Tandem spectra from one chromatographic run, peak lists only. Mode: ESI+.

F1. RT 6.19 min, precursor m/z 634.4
{"peaks": [[150.0, 68], [227.1, 67], [235.1, 70], [272.1, 68], [281.1, 65], [322.3, 68], [329.2, 80], [350.9, 79], [430.9, 64], [490.8, 74], [604.1, 85], [618.4, 67], [632.3, 71], [634.5, 100]]}

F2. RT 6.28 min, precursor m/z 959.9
{"peaks": [[226.9, 5], [292.9, 4], [313.2, 6], [402.2, 4], [415.1, 5], [481.0, 5], [557.0, 4], [585.0, 4], [659.8, 6], [759.6, 5], [820.7, 5], [904.4, 5], [960.0, 100], [960.1, 8]]}

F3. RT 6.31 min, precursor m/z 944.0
{"peaks": [[355.0, 6], [503.3, 7], [525.2, 6], [558.3, 7], [592.2, 7], [634.8, 6], [684.8, 6], [698.8, 6], [701.8, 7], [720.9, 10], [788.9, 9], [840.8, 10], [903.0, 6], [944.0, 100]]}

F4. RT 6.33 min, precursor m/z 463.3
{"peaks": [[76.5, 4], [156.1, 4], [188.1, 6], [208.0, 3], [245.0, 3], [315.2, 3], [340.4, 3], [419.2, 6], [431.3, 3], [457.3, 4], [460.3, 4], [460.3, 4], [461.3, 5], [463.3, 100]]}

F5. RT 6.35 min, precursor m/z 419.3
{"peaks": [[145.9, 5], [149.0, 4], [150.0, 5], [158.9, 5], [219.1, 5], [269.9, 4], [272.9, 5], [321.2, 5], [350.9, 5], [360.1, 5], [417.2, 4], [419.2, 15], [419.3, 100], [419.4, 4]]}

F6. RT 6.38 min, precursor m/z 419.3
{"peaks": [[193.1, 3], [252.1, 3], [272.1, 3], [282.9, 3], [294.4, 3], [304.9, 3], [307.0, 3], [350.9, 3], [381.9, 3], [392.1, 3], [417.2, 3], [419.2, 27], [419.2, 4], [419.3, 100]]}

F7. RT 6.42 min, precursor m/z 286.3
{"peaks": [[103.2, 7], [107.4, 6], [133.1, 5], [171.3, 6], [202.6, 6], [210.5, 7], [220.9, 10], [222.0, 6], [253.1, 6], [254.0, 6], [264.9, 5], [284.3, 9], [286.3, 100], [286.4, 10]]}

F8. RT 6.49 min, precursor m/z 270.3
{"peaks": [[108.6, 4], [137.1, 5], [162.0, 5], [168.0, 4], [179.1, 4], [188.9, 4], [195.1, 4], [205.1, 5], [207.7, 5], [218.9, 4], [224.2, 4], [236.7, 5], [266.1, 4], [270.3, 100]]}

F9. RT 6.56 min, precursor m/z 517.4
{"peaks": [[213.1, 6], [283.1, 5], [311.1, 6], [325.9, 6], [367.9, 5], [371.6, 6], [377.8, 7], [442.5, 6], [444.1, 5], [498.5, 17], [499.0, 5], [507.5, 8], [515.2, 5], [517.4, 100]]}

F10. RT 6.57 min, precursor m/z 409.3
{"peaks": [[60.2, 10], [108.0, 8], [223.1, 11], [237.1, 8], [278.8, 7], [307.2, 9], [349.2, 7], [350.2, 9], [352.2, 7], [383.8, 8], [407.2, 9], [407.3, 29], [409.2, 8], [409.3, 100]]}

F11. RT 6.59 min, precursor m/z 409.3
{"peaks": [[188.9, 6], [223.1, 6], [247.5, 6], [280.2, 5], [287.2, 5], [315.5, 5], [347.2, 5], [363.9, 5], [365.0, 6], [367.1, 5], [406.3, 5], [407.3, 14], [409.2, 6], [409.3, 100]]}

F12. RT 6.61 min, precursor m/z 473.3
{"peaks": [[108.1, 11], [110.1, 10], [123.6, 9], [124.2, 10], [161.1, 9], [203.1, 12], [249.1, 9], [271.1, 10], [273.0, 9], [301.1, 10], [376.3, 10], [413.5, 9], [471.8, 9], [473.3, 100]]}

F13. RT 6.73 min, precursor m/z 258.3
{"peaks": [[111.2, 9], [123.1, 8], [133.1, 7], [141.0, 7], [157.5, 7], [169.1, 7], [173.1, 7], [178.1, 7], [189.2, 7], [195.1, 7], [256.3, 13], [256.3, 10], [258.2, 7], [258.3, 100]]}

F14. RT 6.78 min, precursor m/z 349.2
{"peaks": [[107.1, 5], [129.4, 5], [165.6, 7], [175.1, 5], [215.1, 5], [235.1, 6], [243.0, 5], [261.1, 7], [275.2, 5], [276.6, 8], [322.1, 6], [347.2, 6], [349.2, 100], [349.2, 20]]}

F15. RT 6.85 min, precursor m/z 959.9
{"peaks": [[134.0, 7], [152.7, 7], [153.0, 8], [258.9, 9], [322.1, 7], [335.1, 9], [646.3, 8], [683.5, 7], [690.8, 8], [735.7, 8], [823.0, 7], [898.2, 7], [960.0, 100], [960.2, 8]]}

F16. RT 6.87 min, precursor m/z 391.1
{"peaks": [[149.0, 12], [167.0, 7], [171.1, 8], [177.1, 6], [209.1, 6], [220.9, 5], [247.2, 6], [293.2, 6], [330.7, 6], [363.7, 6], [367.7, 6], [389.3, 8], [391.1, 100], [391.4, 5]]}

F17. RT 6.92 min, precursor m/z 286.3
{"peaks": [[141.8, 2], [153.0, 2], [155.1, 2], [165.1, 2], [204.0, 2], [206.0, 2], [225.3, 3], [234.1, 2], [242.6, 2], [251.0, 2], [253.2, 3], [284.3, 27], [286.2, 2], [286.3, 100]]}

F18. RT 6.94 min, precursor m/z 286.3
{"peaks": [[87.1, 2], [169.2, 2], [197.4, 2], [204.0, 2], [217.6, 3], [231.1, 2], [231.6, 2], [242.6, 3], [246.6, 2], [247.0, 2], [268.3, 5], [284.3, 6], [284.3, 17], [286.3, 100]]}

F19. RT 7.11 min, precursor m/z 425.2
{"peaks": [[220.9, 6], [252.2, 4], [253.1, 4], [268.2, 4], [285.2, 4], [288.9, 5], [307.2, 4], [315.2, 4], [367.2, 19], [368.2, 4], [394.0, 4], [423.3, 4], [425.2, 100], [425.3, 8]]}

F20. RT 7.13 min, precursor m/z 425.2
{"peaks": [[140.1, 3], [197.1, 4], [259.1, 3], [277.8, 3], [281.1, 4], [288.9, 5], [333.9, 3], [365.2, 10], [366.3, 3], [367.2, 12], [369.1, 4], [410.4, 3], [425.2, 100], [425.3, 3]]}

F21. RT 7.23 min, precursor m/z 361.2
{"peaks": [[233.2, 9], [234.2, 9], [235.1, 100], [236.1, 10], [273.2, 5], [274.2, 60], [275.2, 13], [287.2, 7], [306.2, 6], [315.2, 49], [316.2, 10], [343.2, 12], [344.2, 7], [361.2, 69]]}

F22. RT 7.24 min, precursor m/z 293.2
{"peaks": [[159.0, 8], [160.1, 7], [160.2, 6], [161.1, 5], [169.7, 7], [226.9, 16], [233.2, 8], [250.9, 7], [291.1, 8], [291.2, 13], [293.2, 100]]}

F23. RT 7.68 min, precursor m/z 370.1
{"peaks": [[135.9, 3], [221.1, 3], [282.1, 4], [310.1, 30], [311.1, 5], [326.1, 3], [338.1, 35], [339.1, 7], [340.1, 4], [367.2, 7], [368.2, 6], [368.4, 4], [370.1, 100], [370.3, 3]]}

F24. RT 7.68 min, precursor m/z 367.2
{"peaks": [[130.0, 17], [216.9, 16], [221.1, 18], [240.1, 18], [266.1, 18], [280.1, 16], [286.3, 16], [295.1, 27], [295.9, 17], [310.1, 84], [325.2, 30], [325.9, 18], [338.1, 100], [367.2, 97]]}

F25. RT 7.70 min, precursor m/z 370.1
{"peaks": [[179.1, 2], [203.1, 3], [221.1, 4], [295.1, 5], [309.2, 2], [310.1, 25], [310.2, 2], [311.1, 6], [327.2, 4], [338.1, 24], [338.2, 2], [339.1, 11], [358.8, 2], [370.1, 100]]}

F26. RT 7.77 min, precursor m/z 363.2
{"peaks": [[173.1, 8], [227.0, 15], [234.2, 74], [235.1, 19], [235.2, 18], [247.2, 16], [249.1, 12], [251.2, 9], [275.2, 100], [276.2, 27], [305.2, 10], [325.2, 13], [345.2, 15], [363.3, 35]]}

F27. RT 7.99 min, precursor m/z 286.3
{"peaks": [[99.6, 3], [107.1, 3], [123.1, 3], [163.1, 3], [179.2, 4], [183.1, 3], [189.2, 15], [190.2, 3], [207.2, 3], [221.1, 4], [232.6, 3], [268.3, 7], [269.2, 3], [286.3, 100]]}

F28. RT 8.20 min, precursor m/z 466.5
{"peaks": [[127.1, 7], [159.0, 6], [167.1, 7], [185.1, 7], [194.9, 7], [246.6, 6], [251.1, 7], [260.0, 7], [337.2, 8], [436.9, 6], [441.3, 7], [463.3, 15], [464.2, 8], [466.5, 100]]}

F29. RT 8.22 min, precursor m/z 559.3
{"peaks": [[108.1, 4], [243.1, 7], [264.7, 4], [275.0, 4], [339.1, 100], [340.1, 27], [341.1, 5], [369.2, 4], [373.4, 4], [428.2, 21], [429.2, 7], [459.2, 4], [559.3, 6], [559.4, 20]]}

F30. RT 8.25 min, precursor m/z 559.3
{"peaks": [[137.1, 5], [138.1, 5], [243.1, 8], [288.9, 8], [339.1, 100], [339.2, 4], [340.1, 26], [413.2, 4], [424.2, 5], [428.2, 24], [429.2, 7], [430.2, 5], [559.3, 9], [559.4, 18]]}

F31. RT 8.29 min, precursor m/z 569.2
{"peaks": [[125.1, 6], [181.1, 5], [226.9, 10], [271.7, 5], [274.9, 4], [286.3, 5], [287.1, 5], [327.2, 5], [362.9, 9], [430.9, 5], [455.3, 5], [487.1, 5], [539.5, 5], [569.2, 100]]}

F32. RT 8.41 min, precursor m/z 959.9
{"peaks": [[176.1, 13], [227.0, 24], [272.1, 11], [399.2, 15], [506.3, 12], [566.9, 13], [768.6, 12], [845.8, 12], [855.4, 11], [861.3, 12], [890.4, 12], [897.2, 13], [960.0, 100], [960.1, 13]]}

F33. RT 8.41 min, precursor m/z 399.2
{"peaks": [[152.1, 3], [156.1, 3], [168.1, 3], [206.9, 3], [230.3, 3], [243.1, 3], [259.9, 3], [309.2, 3], [357.2, 4], [365.4, 3], [382.3, 3], [384.7, 3], [399.2, 3], [399.2, 100]]}

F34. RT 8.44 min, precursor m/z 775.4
{"peaks": [[154.2, 1], [156.1, 3], [197.6, 1], [203.2, 1], [243.1, 2], [244.1, 1], [329.8, 1], [397.2, 2], [399.2, 100], [400.2, 26], [401.2, 12], [402.2, 4], [765.1, 2], [775.4, 4]]}

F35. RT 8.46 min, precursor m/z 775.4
{"peaks": [[156.0, 3], [156.1, 3], [166.0, 3], [227.0, 7], [245.1, 3], [323.1, 3], [333.4, 3], [399.2, 100], [400.2, 25], [401.2, 15], [402.2, 5], [448.9, 3], [525.2, 3], [686.8, 4]]}

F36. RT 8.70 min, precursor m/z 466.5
{"peaks": [[142.0, 8], [145.1, 8], [173.0, 9], [173.0, 9], [214.2, 8], [321.0, 11], [336.2, 8], [366.2, 8], [442.2, 8], [445.3, 8], [463.8, 8], [464.3, 10], [466.3, 8], [466.5, 100]]}

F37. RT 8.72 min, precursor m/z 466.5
{"peaks": [[183.0, 5], [211.8, 5], [226.9, 4], [258.2, 4], [264.9, 5], [265.9, 6], [297.0, 5], [335.2, 5], [365.2, 4], [376.2, 4], [435.3, 4], [463.8, 4], [466.3, 14], [466.5, 100]]}

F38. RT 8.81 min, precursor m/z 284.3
{"peaks": [[47.2, 3], [54.5, 3], [102.1, 5], [136.1, 3], [164.9, 4], [184.2, 3], [204.9, 4], [205.4, 4], [211.5, 3], [230.5, 4], [233.3, 3], [247.2, 4], [252.0, 4], [284.3, 100]]}

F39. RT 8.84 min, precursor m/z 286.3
{"peaks": [[53.7, 3], [131.0, 3], [134.1, 3], [144.1, 3], [186.0, 3], [207.2, 4], [220.9, 3], [268.2, 4], [268.3, 3], [273.8, 3], [284.3, 59], [284.3, 6], [286.3, 3], [286.3, 100]]}

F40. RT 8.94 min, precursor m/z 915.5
{"peaks": [[227.0, 54], [312.1, 23], [418.9, 24], [433.9, 24], [509.8, 25], [541.4, 23], [554.3, 25], [628.9, 24], [689.9, 26], [790.0, 100], [799.7, 27], [870.0, 27], [912.6, 27], [915.5, 41]]}

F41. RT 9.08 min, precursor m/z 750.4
{"peaks": [[83.0, 5], [333.3, 5], [408.9, 5], [441.3, 5], [474.1, 5], [587.2, 5], [653.3, 7], [693.3, 5], [694.4, 5], [709.4, 100], [710.4, 33], [711.4, 18], [712.4, 21], [713.4, 8]]}

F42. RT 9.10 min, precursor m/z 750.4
{"peaks": [[226.9, 8], [362.9, 7], [377.2, 8], [479.0, 7], [508.6, 7], [685.5, 9], [693.3, 9], [708.6, 8], [709.4, 100], [710.4, 51], [710.5, 8], [711.4, 81], [712.4, 17], [713.4, 7]]}

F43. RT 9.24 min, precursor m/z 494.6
{"peaks": [[89.7, 5], [217.1, 6], [220.9, 6], [226.9, 8], [253.7, 7], [270.3, 6], [288.9, 10], [290.9, 6], [302.4, 5], [363.3, 5], [471.2, 5], [492.6, 6], [492.7, 6], [494.6, 100]]}

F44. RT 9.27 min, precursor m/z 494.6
{"peaks": [[159.0, 12], [162.9, 8], [205.0, 7], [221.0, 6], [227.0, 7], [242.3, 7], [265.9, 7], [268.3, 6], [274.2, 6], [288.9, 13], [289.5, 6], [324.2, 6], [432.5, 6], [494.6, 100]]}

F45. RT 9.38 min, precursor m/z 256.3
{"peaks": [[93.8, 4], [100.7, 5], [111.1, 4], [144.6, 4], [169.9, 5], [179.3, 5], [197.6, 4], [231.1, 5], [233.6, 5], [238.3, 5], [243.1, 4], [252.9, 4], [256.3, 100], [256.3, 5]]}

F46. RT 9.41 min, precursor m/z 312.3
{"peaks": [[98.3, 5], [108.0, 7], [135.4, 5], [158.2, 7], [158.9, 7], [206.4, 6], [242.9, 5], [267.2, 5], [269.0, 5], [270.3, 6], [286.9, 9], [310.3, 8], [312.3, 100], [312.4, 6]]}

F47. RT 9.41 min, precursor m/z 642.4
{"peaks": [[137.1, 11], [141.1, 10], [159.0, 10], [239.1, 10], [298.3, 12], [333.3, 10], [359.7, 9], [391.2, 12], [509.9, 11], [582.9, 9], [627.6, 11], [640.4, 11], [640.4, 16], [642.4, 100]]}

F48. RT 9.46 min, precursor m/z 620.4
{"peaks": [[161.1, 9], [226.9, 8], [311.3, 8], [328.2, 9], [366.4, 9], [486.9, 8], [492.2, 8], [609.0, 9], [610.9, 9], [617.4, 10], [617.9, 16], [620.1, 9], [620.2, 9], [620.4, 100]]}

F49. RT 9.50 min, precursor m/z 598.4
{"peaks": [[220.9, 6], [227.0, 15], [261.1, 5], [288.9, 4], [352.9, 4], [367.2, 5], [435.2, 5], [582.9, 4], [587.9, 5], [595.4, 6], [595.9, 12], [596.4, 8], [596.6, 9], [598.4, 100]]}

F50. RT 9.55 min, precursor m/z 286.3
{"peaks": [[50.1, 6], [114.5, 5], [135.1, 5], [179.2, 5], [184.9, 5], [188.1, 5], [215.0, 5], [220.9, 9], [243.1, 6], [268.3, 7], [284.3, 12], [284.3, 5], [286.2, 5], [286.3, 100]]}

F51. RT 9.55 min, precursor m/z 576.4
{"peaks": [[159.0, 13], [227.1, 9], [243.2, 10], [277.3, 10], [288.9, 14], [298.2, 11], [369.1, 10], [418.8, 9], [440.8, 9], [508.3, 9], [540.4, 9], [572.8, 10], [574.4, 13], [576.4, 100]]}

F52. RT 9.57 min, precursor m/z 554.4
{"peaks": [[129.1, 10], [216.9, 9], [226.9, 15], [320.2, 9], [356.3, 10], [421.9, 9], [458.3, 10], [524.4, 10], [529.0, 12], [530.0, 10], [537.7, 9], [551.9, 9], [552.6, 10], [554.4, 100]]}

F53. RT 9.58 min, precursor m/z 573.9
{"peaks": [[215.7, 46], [226.9, 100], [230.1, 54], [242.9, 49], [302.2, 48], [371.1, 43], [402.3, 46], [519.0, 55], [536.3, 46], [537.0, 59], [570.7, 48], [570.8, 59], [571.4, 51], [573.9, 46]]}

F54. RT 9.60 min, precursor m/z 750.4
{"peaks": [[227.0, 6], [276.5, 4], [333.1, 4], [506.6, 4], [653.3, 4], [693.3, 6], [694.4, 4], [709.4, 100], [710.4, 42], [711.4, 66], [712.4, 23], [713.4, 4], [746.8, 3], [747.8, 5]]}

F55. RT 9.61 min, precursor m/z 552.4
{"peaks": [[60.2, 52], [111.1, 52], [159.0, 84], [233.1, 52], [234.2, 51], [375.3, 57], [510.0, 83], [528.0, 100], [528.5, 62], [543.4, 70], [543.9, 52], [550.6, 69], [552.3, 59], [552.6, 70]]}

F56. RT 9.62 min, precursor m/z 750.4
{"peaks": [[226.9, 6], [334.1, 5], [647.8, 5], [693.3, 13], [694.4, 7], [708.8, 6], [709.4, 100], [710.4, 55], [711.4, 68], [712.4, 28], [713.4, 8], [747.8, 6], [748.9, 6], [750.4, 5]]}

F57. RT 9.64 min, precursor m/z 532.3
{"peaks": [[133.1, 6], [175.1, 4], [243.2, 3], [331.0, 4], [349.3, 3], [396.1, 3], [437.2, 3], [485.9, 3], [522.4, 4], [529.9, 5], [530.4, 4], [530.5, 9], [532.4, 100], [532.4, 6]]}

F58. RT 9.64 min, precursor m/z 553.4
{"peaks": [[120.0, 8], [151.1, 11], [166.1, 10], [503.8, 9], [528.6, 9], [532.1, 11], [537.5, 9], [541.0, 9], [543.4, 9], [550.6, 11], [551.6, 14], [553.3, 11], [553.4, 100], [553.6, 9]]}

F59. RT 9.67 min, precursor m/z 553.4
{"peaks": [[194.2, 8], [272.2, 8], [288.9, 8], [301.7, 7], [418.7, 8], [433.9, 7], [511.0, 7], [528.0, 8], [529.0, 7], [540.0, 7], [540.5, 7], [550.6, 8], [550.7, 8], [553.4, 100]]}

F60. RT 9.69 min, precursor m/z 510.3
{"peaks": [[177.1, 11], [270.0, 6], [439.2, 9], [445.9, 6], [489.4, 7], [499.9, 6], [507.3, 7], [507.4, 7], [508.5, 22], [508.6, 40], [508.8, 6], [510.1, 7], [510.3, 100], [510.6, 11]]}

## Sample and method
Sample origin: Cyanobacteria
Mass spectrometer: maXis
Preparation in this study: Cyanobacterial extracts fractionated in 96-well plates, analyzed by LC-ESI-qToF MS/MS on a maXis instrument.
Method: LC-ESI-qToF MS/MS, maXis
Title: Cyanobacteria
Accession: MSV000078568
